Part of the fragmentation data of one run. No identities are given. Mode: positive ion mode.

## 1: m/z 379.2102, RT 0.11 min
Peak m/z	relative abundance
214.9536	100
258.9576	38
256.9643	26
149.0227	18
256.9976	15
318.9977	11
154.9317	10
275.0088	9
196.9420	9
172.9442	8
276.9524	8
195.0345	7
379.2054	7
280.0935	4
232.9623	4
98.9772	4
296.9590	4
274.9912	4

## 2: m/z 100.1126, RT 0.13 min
Peak m/z	relative abundance
55.0540	100
83.0826	70
53.0391	3

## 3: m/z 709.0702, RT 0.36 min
Peak m/z	relative abundance
336.0355	100
497.0346	97
444.0339	82
338.0333	82
442.0365	50
495.0374	44
391.0336	43
283.0356	39
389.0371	37
603.0355	27
285.0326	24
177.0342	19
550.0345	16
656.0340	14
230.0345	7
179.0309	6
601.0403	5
548.0385	4

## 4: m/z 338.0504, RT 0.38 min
Peak m/z	relative abundance
177.0443	100
179.0386	99
71.0380	32
203.9319	25
112.8930	21
176.8482	18
88.0623	16
201.9310	12
124.0390	12
114.8939	11
112.9030	11
172.8517	5

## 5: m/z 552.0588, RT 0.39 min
Peak m/z	relative abundance
112.8963	100
292.8784	92
208.0138	53
295.8821	53
114.8941	46
355.8653	45
136.9376	43
372.0303	41
207.9871	40
491.7354	37
371.7767	34
272.8422	31
268.8339	31
244.7867	30
294.8741	26
453.7963	25
296.8737	25
371.9577	23

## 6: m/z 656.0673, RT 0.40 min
Peak m/z	relative abundance
234.9150	100
136.9402	98
292.8746	83
332.8910	82
294.8709	71
308.8476	68
310.8463	49
112.8966	48
316.9227	48
557.8461	48
557.8810	47
604.7850	43
488.8304	42
602.7780	36
444.7391	35
475.8479	34
114.8946	30
295.8765	30

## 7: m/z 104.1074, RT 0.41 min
Peak m/z	relative abundance
104.1091	100
60.0834	48
58.0677	37
59.0753	3

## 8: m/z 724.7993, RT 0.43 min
Peak m/z	relative abundance
332.8937	100
626.8216	99
528.8463	89
234.9163	66
430.8687	35
724.7969	35
136.9402	17

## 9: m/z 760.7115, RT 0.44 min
Peak m/z	relative abundance
564.7556	100
760.7014	97
308.8454	67
466.7811	64
234.9171	57
580.7382	57
292.8741	52
564.8150	47
332.8980	42
294.8769	40
482.7522	37
318.9170	36
662.7321	35
310.8470	35
490.8218	35
286.8001	34
368.8650	30
136.9406	27

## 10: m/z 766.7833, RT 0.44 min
Peak m/z	relative abundance
766.7816	100
292.8758	87
586.7997	62
570.8279	62
488.8294	59
668.8069	51
472.8513	44
332.8898	27
234.9165	23
316.9197	23
308.8510	22
390.8464	19
112.8961	15
602.7739	14
136.9387	14
610.8472	14
218.9435	13
626.8253	10

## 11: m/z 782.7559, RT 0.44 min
Peak m/z	relative abundance
586.8032	100
782.7557	86
488.8282	74
308.8491	64
292.8753	52
602.7795	50
684.7812	42
332.8918	36
234.9165	31
504.7984	25
390.8512	19
316.9194	19
136.9395	12
406.8274	9
210.8718	9
112.8973	9
414.8984	9
528.8446	5

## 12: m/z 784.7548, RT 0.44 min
Peak m/z	relative abundance
784.7520	100
588.8027	65
490.8254	54
604.7809	51
310.8451	46
506.8006	31
686.7758	29
392.9051	29
332.8946	28
308.8469	27
294.8738	26
234.9160	26
488.8276	20
292.8738	17
586.8018	16
334.8895	12
316.9185	12
408.8177	12

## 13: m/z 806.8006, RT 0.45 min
Peak m/z	relative abundance
610.8483	100
332.8936	74
806.8032	69
512.8729	67
316.9215	46
626.8229	44
234.9169	40
528.8452	36
414.8961	31
708.8243	19
430.8696	15
136.9405	10
218.9442	8

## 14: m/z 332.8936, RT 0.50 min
Peak m/z	relative abundance
136.9399	100
234.9170	67
332.8939	16

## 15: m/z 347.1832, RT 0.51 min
Peak m/z	relative abundance
120.9658	100
287.0761	79
347.1819	70
166.9492	3

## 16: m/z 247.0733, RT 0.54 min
Peak m/z	relative abundance
247.0757	100
91.0543	10
155.0146	9
230.1410	8
173.1017	6
187.1171	5
83.0535	5
121.0079	4
119.0874	4
114.8987	4
187.1461	2
203.0041	1
145.1040	1

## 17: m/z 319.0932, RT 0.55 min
Peak m/z	relative abundance
319.0957	100
138.9400	43
136.9415	34
274.9066	22
218.9467	21
94.9303	17
236.9169	10
160.9003	10
198.9478	9
220.9426	8
220.9557	7
176.8710	6
196.9688	5
259.0741	4
220.9962	3
176.9329	3
234.9230	2
220.2635	2

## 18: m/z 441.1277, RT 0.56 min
Peak m/z	relative abundance
441.1295	100
195.0370	13
232.9909	10
112.9011	6
322.2162	4
214.9573	3
214.8419	2
303.0509	1
121.0273	1

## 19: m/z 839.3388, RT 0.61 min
Peak m/z	relative abundance
453.1660	100
425.1338	25
839.3395	11

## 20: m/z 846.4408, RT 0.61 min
Peak m/z	relative abundance
415.2101	100
432.2366	46
846.4401	18
119.0854	12
281.1376	8
135.0800	4

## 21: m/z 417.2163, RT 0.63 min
Peak m/z	relative abundance
417.2162	100
119.0851	83
120.0886	48
121.0920	14
136.0835	5
135.0792	5
297.1237	3
117.0682	3

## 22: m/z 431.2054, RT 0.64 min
Peak m/z	relative abundance
133.0653	100
297.1344	76
237.0791	72
195.0346	52
415.2061	40
119.0870	38
279.1184	28
431.2090	26
237.1007	14
116.9699	9
414.1873	8
105.0661	6
136.9398	5
311.1803	4

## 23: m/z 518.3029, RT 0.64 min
Peak m/z	relative abundance
104.1066	100
518.3026	53
477.1336	11
415.2298	7
483.2986	6
60.0806	4

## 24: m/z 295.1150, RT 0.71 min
Peak m/z	relative abundance
195.0353	100
133.0641	81
237.0830	78
116.9673	67
277.2147	37
196.0401	23
222.1269	14
134.9786	12
151.0842	9
278.1827	8
221.1167	8
179.1390	8
162.0952	8
136.9395	7
165.0535	7
105.0716	7
77.0428	6
166.0594	6

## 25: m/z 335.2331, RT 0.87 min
Peak m/z	relative abundance
59.0625	100
335.2299	79
256.9665	3

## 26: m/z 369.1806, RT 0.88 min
Peak m/z	relative abundance
313.1171	100
369.1799	51
257.0531	22
175.0133	14
83.0503	13
227.0417	6
59.0627	4
85.0292	4
213.1976	3
309.1902	3

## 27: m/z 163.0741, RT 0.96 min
Peak m/z	relative abundance
105.0342	100
163.0749	69
77.0403	51
102.9686	6
51.0241	5
115.0561	3

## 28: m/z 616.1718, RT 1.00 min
Peak m/z	relative abundance
616.1749	100
557.1633	14
599.4361	3
498.1462	2
459.2805	2
177.1166	1
614.1984	1
133.0868	1
89.0591	1
459.2549	1

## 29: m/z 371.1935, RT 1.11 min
Peak m/z	relative abundance
59.0626	100
371.1982	41
268.2648	36
195.0360	10
353.2618	5
85.0296	3
116.9659	3

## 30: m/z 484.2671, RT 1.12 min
Peak m/z	relative abundance
484.2655	100
263.1275	97
397.2004	72
467.3607	31
88.0771	31
327.2002	15
89.0605	13
119.0839	8
397.2307	8
177.1103	6
133.0855	6

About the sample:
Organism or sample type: Mus musculus
Material: sciatic nerve
Treatment: control diet
Strain: BL6 (C57BL/6J)
Genotype: db/+ heterozygote
Time: 36 weeks of age
Method: QTOF positive mode
Data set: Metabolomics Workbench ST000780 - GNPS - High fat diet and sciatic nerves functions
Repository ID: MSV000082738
